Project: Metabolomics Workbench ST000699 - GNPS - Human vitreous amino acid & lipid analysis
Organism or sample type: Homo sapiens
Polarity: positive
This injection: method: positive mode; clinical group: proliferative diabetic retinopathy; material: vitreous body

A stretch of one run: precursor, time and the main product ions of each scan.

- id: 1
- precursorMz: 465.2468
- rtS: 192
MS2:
(323.2274, 59) | (341.2336, 13) | (383.2341, 5) | (383.2505, 13)
(385.2845, 5) | (401.2555, 9) | (401.2737, 5) | (405.2294, 100)
(423.2236, 3) | (423.2469, 27) | (465.2508, 16)
//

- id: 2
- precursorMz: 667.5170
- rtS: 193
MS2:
(309.2083, 15) | (323.2259, 33) | (327.2177, 6) | (340.1491, 1)
(341.2332, 14) | (359.2495, 2) | (367.2693, 1) | (383.2438, 7)
(607.4943, 40) | (625.4999, 5) | (649.5167, 2) | (667.5159, 100)
//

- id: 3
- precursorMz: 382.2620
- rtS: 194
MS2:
(323.2250, 100) | (341.2336, 44) | (365.2738, 3)
//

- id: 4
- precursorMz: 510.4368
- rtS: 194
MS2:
(73.0774, 4) | (87.0831, 9) | (89.0609, 16) | (99.1170, 3)
(125.1129, 4) | (184.0714, 41) | (213.2093, 5) | (239.1445, 24)
(301.2748, 6) | (364.2159, 3) | (390.2574, 26) | (406.2403, 31)
(406.2730, 3) | (407.3336, 60) | (421.3553, 74) | (430.3269, 4)
(461.3849, 13) | (510.4391, 100)
//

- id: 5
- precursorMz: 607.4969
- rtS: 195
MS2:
(219.1759, 10) | (323.2259, 100) | (341.2346, 45) | (359.2386, 3)
(359.2654, 3) | (487.2251, 5) | (547.2537, 11) | (565.2595, 3)
(607.4929, 72)
//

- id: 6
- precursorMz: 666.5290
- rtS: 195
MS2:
(321.2414, 13) | (322.2459, 11) | (323.2235, 80) | (324.2286, 6)
(341.2319, 19) | (367.2915, 11) | (381.2694, 4) | (382.2611, 100)
(400.2716, 24) | (607.4908, 14) | (608.4896, 11) | (609.0728, 6)
(625.0854, 50) | (625.1035, 15) | (649.3333, 5) | (649.3592, 20)
(649.4433, 21) | (666.5357, 49)
//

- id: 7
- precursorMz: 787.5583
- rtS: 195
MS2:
(309.2104, 25) | (327.2156, 3) | (383.2454, 10) | (401.2530, 8)
(443.2079, 6) | (443.2659, 99) | (461.2852, 8) | (503.1927, 5)
(607.4908, 6) | (635.5020, 8) | (653.4903, 5) | (667.5176, 100)
(668.5030, 5) | (668.5316, 6) | (727.4505, 16) | (727.4885, 6)
(727.5381, 56) | (787.5558, 77)
//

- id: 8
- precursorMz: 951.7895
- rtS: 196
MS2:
(309.2101, 3) | (323.2272, 4) | (607.4964, 14) | (625.4977, 2)
(667.5138, 100) | (685.5301, 4) | (891.7641, 10) | (951.7861, 23)
//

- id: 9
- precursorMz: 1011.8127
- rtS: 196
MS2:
(309.2113, 3) | (432.2389, 2) | (667.5139, 100) | (668.5165, 4)
(685.5222, 3) | (685.5428, 2) | (727.4711, 2) | (727.5340, 10)
(951.7072, 9) | (951.7856, 18) | (1011.8022, 82)
//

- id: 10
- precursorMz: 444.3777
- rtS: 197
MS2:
(59.0633, 73) | (309.2094, 2) | (310.2130, 5) | (323.2267, 10)
(324.2284, 31) | (341.2382, 4) | (342.2390, 10) | (384.2517, 8)
(402.2658, 2) | (444.3787, 100)
//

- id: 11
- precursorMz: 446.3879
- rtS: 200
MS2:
(59.0630, 45) | (60.0666, 17) | (257.1767, 25) | (271.1858, 16)
(285.1646, 38) | (285.2032, 13) | (326.2272, 13) | (327.2143, 18)
(327.2505, 49) | (341.2296, 18) | (383.3220, 15) | (405.2287, 100)
(405.3103, 48) | (411.3071, 15) | (411.3465, 84) | (423.2271, 15)
(423.2534, 21) | (446.3862, 59)
//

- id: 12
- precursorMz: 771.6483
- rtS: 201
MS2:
(102.1358, 4) | (163.1461, 3) | (228.1968, 9) | (244.1894, 15)
(323.2236, 7) | (386.3260, 9) | (413.2656, 66) | (487.2263, 12)
(525.7867, 4) | (600.2617, 4) | (638.3591, 5) | (711.3826, 12)
(711.4808, 100) | (711.5223, 5) | (715.6135, 5) | (754.3943, 56)
(754.4314, 6) | (771.6520, 27)
//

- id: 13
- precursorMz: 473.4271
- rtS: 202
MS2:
(59.0636, 100) | (83.0618, 7) | (88.1138, 93) | (155.1401, 10)
(288.9916, 10) | (312.2240, 11) | (413.2572, 30) | (413.2786, 47)
(414.2662, 96) | (455.2739, 17) | (456.2727, 4) | (473.4295, 22)
//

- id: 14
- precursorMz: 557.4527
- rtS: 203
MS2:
(59.0634, 100) | (88.1132, 8) | (89.0617, 3) | (119.0872, 6)
(164.1617, 10) | (167.0842, 24) | (224.0597, 36) | (258.2537, 17)
(371.0982, 15) | (371.2239, 21) | (372.1076, 5) | (396.2743, 5)
(413.2705, 16) | (434.8690, 6) | (483.2996, 6) | (540.1763, 12)
(557.4600, 63)
//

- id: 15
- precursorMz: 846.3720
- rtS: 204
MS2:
(119.0866, 10) | (133.0639, 5) | (279.1213, 11) | (551.2209, 8)
(695.2607, 5) | (695.2867, 5) | (829.3259, 36) | (829.3612, 100)
(829.3878, 4) | (846.3641, 79)
//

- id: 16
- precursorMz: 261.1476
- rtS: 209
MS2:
(98.9751, 100) | (99.9782, 30) | (116.9852, 7) | (117.9884, 4)
(140.0020, 21) | (141.0072, 14) | (141.0439, 14) | (157.0213, 5)
(158.9959, 41) | (159.9989, 14) | (160.0176, 7) | (160.0386, 10)
(177.0082, 5) | (178.0107, 14) | (201.0557, 6) | (220.0620, 15)
//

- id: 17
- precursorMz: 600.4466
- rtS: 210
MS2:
(69.0472, 1) | (102.1275, 1) | (133.0626, 3) | (133.0820, 2)
(177.0908, 40) | (209.0769, 1) | (276.0973, 2) | (327.2478, 4)
(355.2716, 2) | (366.8201, 2) | (383.3160, 3) | (411.3468, 8)
(414.2966, 1) | (415.2337, 18) | (439.3778, 20) | (532.2589, 2)
(532.2780, 2) | (600.4473, 100)
//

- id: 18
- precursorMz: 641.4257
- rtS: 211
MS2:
(111.0923, 3) | (219.1734, 100) | (624.3986, 22) | (641.4256, 59)
//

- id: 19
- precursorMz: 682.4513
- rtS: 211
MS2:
(59.0616, 7) | (113.0998, 4) | (119.0870, 9) | (133.0662, 18)
(219.1731, 4) | (279.1650, 6) | (393.0818, 5) | (531.2727, 29)
(607.2608, 12) | (609.2518, 12) | (622.2992, 3) | (665.3180, 12)
(665.3439, 33) | (665.3630, 9) | (682.4467, 100)
//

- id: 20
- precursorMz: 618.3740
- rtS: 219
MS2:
(59.0670, 10) | (88.0772, 3) | (88.1146, 100) | (227.1552, 10)
(228.1944, 10) | (228.2711, 10) | (391.2779, 45) | (601.3678, 37)
//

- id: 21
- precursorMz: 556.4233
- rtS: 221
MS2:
(133.0644, 6) | (177.0904, 62) | (283.0587, 2) | (283.1763, 1)
(285.1772, 1) | (355.0760, 2) | (356.0727, 4) | (357.0677, 2)
(360.0251, 2) | (371.2010, 10) | (371.2248, 5) | (373.1035, 4)
(413.2569, 8) | (414.2749, 4) | (494.2557, 2) | (496.2297, 2)
(539.2856, 8) | (556.4203, 100)
//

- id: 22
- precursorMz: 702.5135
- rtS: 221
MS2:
(133.0630, 2) | (149.0249, 3) | (177.0928, 19) | (221.1248, 1)
(311.2183, 1) | (312.3243, 10) | (312.3490, 1) | (391.2780, 9)
(548.2158, 4) | (661.2867, 1) | (685.3096, 1) | (702.5139, 100)
//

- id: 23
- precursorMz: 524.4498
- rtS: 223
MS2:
(87.0809, 8) | (116.1058, 6) | (127.1498, 3) | (133.0857, 8)
(134.0291, 8) | (177.1171, 4) | (183.2104, 16) | (239.1491, 31)
(315.2930, 12) | (357.2409, 14) | (413.2637, 4) | (420.2268, 6)
(421.3510, 23) | (421.3739, 3) | (451.2233, 10) | (475.3873, 13)
(475.4100, 10) | (524.4504, 100)
//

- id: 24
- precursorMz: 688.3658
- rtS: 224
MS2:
(105.0702, 16) | (149.0267, 3) | (285.1736, 8) | (357.0761, 2)
(391.2791, 7) | (431.2277, 37) | (483.1798, 2) | (483.1953, 4)
(511.2441, 2) | (549.2773, 11) | (551.2751, 55) | (671.3357, 73)
(671.3707, 9) | (688.3735, 100)
//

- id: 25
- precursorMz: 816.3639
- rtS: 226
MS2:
(133.0646, 11) | (249.1106, 4) | (313.0812, 3) | (515.1929, 4)
(645.2303, 3) | (647.2552, 3) | (665.2598, 100) | (781.3217, 27)
(799.3326, 37) | (816.3583, 67)
//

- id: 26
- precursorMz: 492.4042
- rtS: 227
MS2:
(102.1284, 100) | (251.0416, 5) | (307.1133, 8) | (362.1939, 4)
(363.1768, 13) | (419.2304, 9) | (419.2479, 3) | (475.2964, 22)
(492.4056, 29)
//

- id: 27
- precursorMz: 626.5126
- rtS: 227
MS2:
(87.0812, 4) | (91.0552, 3) | (181.0984, 3) | (193.1561, 4)
(210.1291, 100) | (236.1593, 11) | (327.2021, 18) | (355.0708, 4)
(413.2649, 11) | (437.3696, 6) | (523.4085, 8) | (523.4368, 5)
(591.3848, 7) | (591.5084, 3) | (609.3025, 13) | (609.3277, 5)
(622.1936, 5)
//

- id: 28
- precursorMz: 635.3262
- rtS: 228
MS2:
(59.0492, 1) | (163.1099, 2) | (163.1180, 1) | (219.1765, 5)
(279.1133, 3) | (335.1726, 2) | (361.0945, 3) | (411.0683, 1)
(467.1389, 9) | (468.8900, 2) | (513.2101, 1) | (523.1964, 21)
(579.2649, 16) | (579.2787, 9) | (590.8838, 3) | (626.9783, 1)
(635.3232, 100)
//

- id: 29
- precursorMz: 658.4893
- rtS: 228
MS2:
(133.0651, 3) | (133.0742, 1) | (133.0909, 2) | (177.0900, 26)
(221.1112, 1) | (327.2473, 2) | (459.2548, 10) | (459.2773, 1)
(581.3679, 1) | (598.3588, 3) | (614.1702, 1) | (623.3189, 1)
(641.4028, 2) | (641.4457, 2) | (641.4797, 2) | (658.4866, 100)
//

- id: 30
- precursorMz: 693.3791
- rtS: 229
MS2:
(59.0627, 2) | (59.0785, 1) | (358.2987, 24) | (358.3143, 5)
(693.3828, 100)
//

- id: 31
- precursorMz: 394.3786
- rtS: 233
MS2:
(59.0626, 100) | (71.0904, 3) | (89.0619, 4) | (149.0232, 27)
(150.0268, 32) | (151.0283, 36) | (152.0303, 20) | (168.0372, 7)
(177.1107, 3) | (195.1224, 24) | (263.1555, 2) | (377.3226, 13)
(377.3403, 4) | (394.3731, 45)
//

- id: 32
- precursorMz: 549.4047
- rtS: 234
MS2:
(119.0835, 7) | (155.1467, 7) | (204.9777, 15) | (222.9919, 12)
(291.1237, 6) | (317.1065, 36) | (335.1145, 31) | (355.2799, 9)
(377.1201, 5) | (377.1409, 5) | (377.2622, 9) | (395.1428, 6)
(405.2566, 11) | (405.3007, 13) | (489.2525, 100) | (507.2620, 50)
(507.2860, 12) | (532.3009, 3)
//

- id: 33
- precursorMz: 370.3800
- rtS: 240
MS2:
(59.0628, 100) | (69.0738, 4) | (85.0649, 3) | (88.1136, 12)
(95.0850, 4) | (97.1008, 2) | (109.1034, 6) | (177.1790, 3)
(191.1808, 5) | (312.3271, 68) | (335.3027, 8) | (335.3407, 8)
(353.3396, 83) | (353.3732, 6) | (370.3758, 54)
//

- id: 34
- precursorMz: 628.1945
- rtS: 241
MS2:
(207.0289, 4) | (223.0634, 21) | (241.0730, 4) | (266.9995, 11)
(281.0523, 14) | (285.0120, 5) | (297.0829, 5) | (299.0604, 8)
(341.0166, 11) | (355.0698, 87) | (371.1014, 100) | (389.1111, 4)
(429.0906, 10) | (445.1206, 25) | (593.1519, 6) | (593.1680, 4)
(611.1681, 10) | (628.1910, 53)
//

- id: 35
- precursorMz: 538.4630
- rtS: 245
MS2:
(87.0808, 9) | (133.0854, 7) | (159.0790, 3) | (177.1138, 9)
(197.2273, 5) | (221.1398, 7) | (223.0618, 8) | (239.1490, 25)
(281.0541, 13) | (282.0545, 4) | (283.0489, 3) | (329.3056, 11)
(421.3478, 7) | (435.3698, 33) | (489.4174, 19) | (521.1152, 5)
(521.1364, 6) | (538.4641, 100)
//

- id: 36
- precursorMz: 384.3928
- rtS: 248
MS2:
(59.0629, 100) | (82.0763, 4) | (88.1163, 2) | (95.0881, 4)
(112.9235, 3) | (135.1210, 3) | (175.1368, 10) | (255.1289, 3)
(288.9288, 2) | (321.9759, 5) | (341.9983, 5) | (349.0263, 10)
(349.3718, 5) | (367.2646, 26) | (367.3215, 5) | (367.3458, 7)
(367.3603, 44) | (384.3947, 49)
//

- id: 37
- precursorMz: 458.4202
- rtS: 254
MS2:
(88.1133, 100) | (283.1492, 3) | (286.1661, 3) | (353.9775, 4)
(357.2733, 8) | (397.2834, 4) | (398.2969, 19) | (416.3069, 8)
(417.2928, 3) | (424.2437, 3) | (441.2650, 3) | (441.3158, 6)
(441.3652, 6) | (458.4215, 45)
//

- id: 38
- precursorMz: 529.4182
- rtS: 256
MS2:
(59.0645, 26) | (139.1237, 45) | (179.0930, 9) | (271.2700, 7)
(297.1394, 9) | (351.2532, 60) | (369.2673, 19) | (399.0995, 8)
(409.2118, 18) | (409.3186, 11) | (411.3012, 8) | (413.2745, 31)
(469.2709, 10) | (469.3045, 47) | (469.3184, 17) | (487.2723, 9)
(511.3108, 9) | (529.4214, 100)
//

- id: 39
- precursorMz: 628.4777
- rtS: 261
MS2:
(119.0870, 2) | (133.0650, 2) | (177.0903, 35) | (223.0633, 2)
(267.0008, 1) | (281.0523, 2) | (327.2572, 1) | (355.0698, 7)
(355.2855, 3) | (371.1029, 8) | (415.2309, 8) | (429.0839, 2)
(439.3773, 4) | (445.1242, 3) | (467.4080, 6) | (611.4280, 13)
(611.4818, 2) | (628.4764, 100)
//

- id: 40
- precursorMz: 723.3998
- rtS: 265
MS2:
(59.0510, 3) | (59.0626, 6) | (115.1120, 6) | (173.1529, 14)
(174.1555, 2) | (233.1761, 2) | (289.2395, 7) | (291.2177, 2)
(413.2654, 5) | (600.8580, 2) | (617.1385, 4) | (655.3523, 2)
(661.2947, 2) | (663.2754, 3) | (706.3710, 11) | (714.5369, 10)
(715.0405, 5) | (723.3938, 100)
//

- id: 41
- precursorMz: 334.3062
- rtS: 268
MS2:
(127.1162, 4) | (145.0884, 5) | (173.1184, 3) | (199.1355, 2)
(201.1478, 7) | (222.1653, 3) | (225.0598, 4) | (232.9192, 3)
(256.9632, 10) | (272.9387, 3) | (274.9837, 8) | (299.1872, 4)
(299.2207, 23) | (299.2548, 3) | (317.2045, 5) | (317.2181, 3)
(317.2511, 9) | (334.3077, 100)
//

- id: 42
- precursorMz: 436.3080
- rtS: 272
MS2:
(98.9723, 2) | (149.0238, 4) | (374.2670, 10) | (376.2902, 72)
(392.2820, 3) | (394.3025, 23) | (419.3144, 2) | (436.3084, 100)
//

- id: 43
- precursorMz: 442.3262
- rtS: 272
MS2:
(104.9950, 29) | (319.9149, 8) | (360.3230, 100) | (407.2528, 3)
(417.1339, 6) | (425.3546, 13)
//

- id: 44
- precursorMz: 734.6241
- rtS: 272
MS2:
(59.0644, 9) | (173.0414, 6) | (285.1677, 8) | (391.2760, 4)
(396.2901, 4) | (396.3918, 13) | (396.4116, 4) | (397.2939, 100)
(397.3931, 21) | (415.2993, 22) | (628.2671, 2) | (734.6231, 64)
//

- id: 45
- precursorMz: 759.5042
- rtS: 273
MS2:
(149.0217, 3) | (177.1277, 13) | (219.1735, 61) | (266.9798, 3)
(281.0511, 3) | (369.2949, 3) | (413.2691, 13) | (420.9750, 3)
(421.2418, 9) | (422.3169, 3) | (742.4688, 2) | (742.4865, 15)
(759.5010, 100)
//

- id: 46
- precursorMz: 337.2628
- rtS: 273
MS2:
(59.0628, 28) | (172.9378, 29) | (186.9584, 6) | (214.9534, 6)
(216.9460, 65) | (266.1919, 21) | (274.9941, 15) | (279.0822, 15)
(279.0967, 100) | (319.3038, 8)
//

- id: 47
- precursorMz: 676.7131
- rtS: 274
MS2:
(303.3049, 5) | (304.3102, 4) | (321.3143, 9) | (322.3186, 10)
(338.3419, 100) | (339.3454, 99)
//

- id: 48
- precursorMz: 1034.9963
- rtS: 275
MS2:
(360.3258, 100) | (360.3544, 3) | (413.2633, 13) | (413.2906, 2)
(414.2599, 8) | (414.2771, 2) | (605.3012, 3) | (643.2863, 6)
(644.2964, 23) | (644.4421, 10) | (697.6608, 40) | (920.8221, 3)
(941.9597, 7)
//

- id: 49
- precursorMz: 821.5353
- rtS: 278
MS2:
(219.1734, 16) | (350.1712, 42) | (384.1568, 6) | (512.2693, 6)
(568.3372, 34) | (602.3120, 5) | (603.2961, 2) | (603.3342, 3)
(768.5050, 2) | (786.5023, 100) | (804.5001, 5)
//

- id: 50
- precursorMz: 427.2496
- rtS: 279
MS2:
(164.9847, 10) | (178.9980, 21) | (180.9803, 12) | (192.9886, 5)
(194.9934, 11) | (196.9704, 1) | (210.9856, 1) | (247.0629, 14)
(261.0821, 3) | (263.0571, 1) | (265.0661, 1) | (277.0730, 1)
(279.0499, 1) | (281.0811, 2) | (408.9398, 2) | (427.2521, 100)
//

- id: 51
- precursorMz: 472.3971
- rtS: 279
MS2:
(101.0596, 5) | (174.1463, 5) | (297.2766, 23) | (301.1361, 17)
(307.9520, 2) | (412.3805, 11) | (413.2706, 90) | (414.2682, 21)
(414.2809, 3) | (417.1598, 31) | (472.3953, 100)
//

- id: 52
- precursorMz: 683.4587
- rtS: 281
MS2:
(59.0630, 5) | (59.0709, 2) | (298.1602, 2) | (336.1801, 1)
(491.2772, 3) | (510.1875, 1) | (511.1950, 3) | (532.2727, 2)
(567.2531, 3) | (584.4935, 3) | (621.2919, 3) | (622.3099, 8)
(622.3459, 2) | (623.2688, 2) | (623.3159, 25) | (625.3953, 2)
(643.2860, 16) | (683.4622, 100)
//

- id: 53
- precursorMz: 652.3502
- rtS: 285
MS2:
(223.0526, 3) | (279.1174, 3) | (335.1775, 3) | (433.1480, 4)
(453.1256, 3) | (509.1852, 15) | (565.2458, 8) | (621.3079, 100)
(635.2907, 2) | (652.3518, 55)
//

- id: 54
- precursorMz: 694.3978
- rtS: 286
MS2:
(74.0983, 10) | (335.1762, 1) | (453.1139, 1) | (509.1867, 2)
(565.2474, 2) | (579.5359, 26) | (621.3068, 18) | (694.3964, 100)
//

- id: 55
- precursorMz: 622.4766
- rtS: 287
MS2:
(223.0527, 18) | (224.0556, 10) | (271.2063, 9) | (272.2102, 12)
(279.1155, 16) | (280.1187, 13) | (335.1780, 13) | (336.1815, 17)
(397.0610, 5) | (398.0650, 5) | (433.1550, 5) | (434.1594, 6)
(453.1242, 17) | (454.1277, 30) | (509.1865, 38) | (510.1902, 100)
(565.2484, 13) | (566.2521, 76)
//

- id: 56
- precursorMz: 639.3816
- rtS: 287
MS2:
(223.0535, 6) | (224.0568, 4) | (271.2074, 5) | (272.2115, 6)
(279.1167, 8) | (280.1204, 6) | (335.1796, 9) | (336.1831, 11)
(453.1254, 9) | (454.1296, 12) | (509.1869, 21) | (510.1903, 31)
(565.2503, 11) | (566.2525, 39) | (620.3224, 3) | (621.3109, 8)
(622.3135, 100) | (623.9482, 6)
//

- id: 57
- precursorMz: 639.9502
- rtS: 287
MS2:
(223.0529, 6) | (224.0555, 3) | (271.2058, 2) | (272.2102, 3)
(279.1159, 4) | (280.1196, 3) | (335.1785, 4) | (336.1820, 5)
(453.1237, 5) | (454.1278, 9) | (509.1878, 12) | (510.1905, 36)
(565.2488, 4) | (566.2527, 27) | (622.3144, 100) | (623.3201, 5)
//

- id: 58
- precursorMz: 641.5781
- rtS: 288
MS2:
(455.1320, 3) | (456.1322, 3) | (510.1883, 2) | (511.1923, 11)
(512.1952, 16) | (567.2526, 6) | (568.2579, 15) | (623.3140, 4)
(624.3198, 100)
//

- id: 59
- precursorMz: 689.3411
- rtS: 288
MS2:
(69.0475, 13) | (434.1526, 2) | (621.3145, 2) | (621.3356, 1)
(628.3224, 2) | (629.3217, 10) | (629.3507, 1) | (644.2985, 9)
(647.3209, 1) | (647.3442, 13) | (689.3456, 100)
//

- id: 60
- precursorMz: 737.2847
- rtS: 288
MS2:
(116.1401, 4) | (116.1468, 11) | (117.1017, 21) | (117.1499, 6)
(621.3074, 9) | (677.2507, 29) | (681.1862, 5) | (695.2901, 45)
(719.2835, 100) | (719.3346, 23)
//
